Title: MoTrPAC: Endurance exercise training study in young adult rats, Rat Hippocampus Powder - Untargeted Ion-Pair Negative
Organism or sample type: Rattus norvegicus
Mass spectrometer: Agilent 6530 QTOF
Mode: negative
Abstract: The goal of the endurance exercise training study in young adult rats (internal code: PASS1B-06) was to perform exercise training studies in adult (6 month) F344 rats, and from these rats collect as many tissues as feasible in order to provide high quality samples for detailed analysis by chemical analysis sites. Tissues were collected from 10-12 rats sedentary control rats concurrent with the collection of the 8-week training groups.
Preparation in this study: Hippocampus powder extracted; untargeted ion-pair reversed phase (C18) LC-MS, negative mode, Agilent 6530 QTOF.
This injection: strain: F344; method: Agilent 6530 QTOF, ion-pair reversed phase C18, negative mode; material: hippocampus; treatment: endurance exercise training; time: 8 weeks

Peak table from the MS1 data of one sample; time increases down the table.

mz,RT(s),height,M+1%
766.066,654,1.7e3,-
728.151,654,1.0e3,-
652.047,657,2.7e3,-
733.148,657,1.5e3,53
768.181,659,2.0e3,42
790.164,659,1.3e3,29
826.786,661,1.1e3,-
683.129,667,1.2e3,-
84.991,672,1.8e3,-
115.921,672,1.8e3,-
130.993,672,1.8e3,-
178.977,673,2.3e3,-
194.988,673,2.3e3,-
459.193,673,1.2e3,-
443.183,674,1.6e3,22
241.011,674,1.3e3,-
379.296,674,1.1e3,-
1146.068,675,3.6e3,57
1168.051,675,1.2e3,43
1097.634,675,1.2e3,-
377.190,675,1.1e3,-
1115.643,676,1.3e3,53
1127.096,677,2.6e3,61
112.986,677,1.9e3,-
1149.075,677,1.1e3,-
1108.624,677,9.3e2,152
1082.168,678,3.2e3,73
1093.659,678,2.4e3,-
838.128,678,2.2e3,-
1131.105,678,1.5e3,47
1104.148,678,1.3e3,105
1110.123,678,1.0e3,-
1153.084,679,1.1e3,-
940.622,680,9.3e2,-
226.995,682,2.0e3,-
892.070,682,9.3e2,-
1149.978,683,3.6e3,31
982.023,683,2.0e3,-
999.320,683,1.1e3,53
395.150,684,9.5e2,-
59.014,685,2.8e3,-
131.945,685,1.1e3,-
808.117,688,4.2e3,32
830.100,690,1.4e3,-
366.265,692,2.9e3,21
132.924,692,1.9e3,-
399.322,693,2.0e3,27
402.297,693,1.9e3,31
339.302,693,1.1e3,-
369.239,693,9.2e2,-
372.214,694,2.3e3,35
612.250,695,2.2e3,-
613.252,695,1.7e3,-
882.078,696,1.0e3,-
119.036,697,1.1e3,-
477.184,700,2.2e3,-
168.990,701,2.7e3,-
100.934,703,1.2e3,-
825.295,705,1.1e3,-
259.001,707,1.7e3,-
316.921,708,1.7e3,-
357.312,709,1.2e3,-
161.914,710,1.1e3,-
1166.696,711,1.4e3,-
116.929,712,1.7e3,-
485.333,712,1.2e3,-
244.986,713,2.3e3,-
594.294,715,9.3e2,-
180.990,716,1.3e3,-
112.986,716,1.1e3,-
509.192,716,1.1e3,-
1040.039,717,1.2e3,-
343.260,717,1.2e3,-
996.742,719,1.9e3,19
656.832,721,2.0e3,-
911.764,721,2.0e3,-
808.597,723,1.1e3,67
432.272,725,2.3e3,25
1081.718,725,1.9e3,-
826.786,726,1.8e3,-
1141.343,727,2.9e3,59
741.809,727,1.7e3,-
401.899,727,1.4e3,-
571.854,727,1.3e3,-
1163.325,728,2.2e3,48
486.876,728,1.3e3,-
59.015,731,3.4e3,-
469.030,731,2.0e3,-
955.968,731,1.2e3,-
387.028,731,8.9e2,-
551.033,732,1.4e3,-
627.020,733,1.5e3,-
711.998,733,9.4e2,-
638.986,733,9.3e2,-
669.010,734,1.5e3,-
427.355,734,9.9e2,-
589.977,735,1.8e3,-
587.006,735,1.4e3,-
592.953,735,1.1e3,-
389.241,735,1.1e3,-
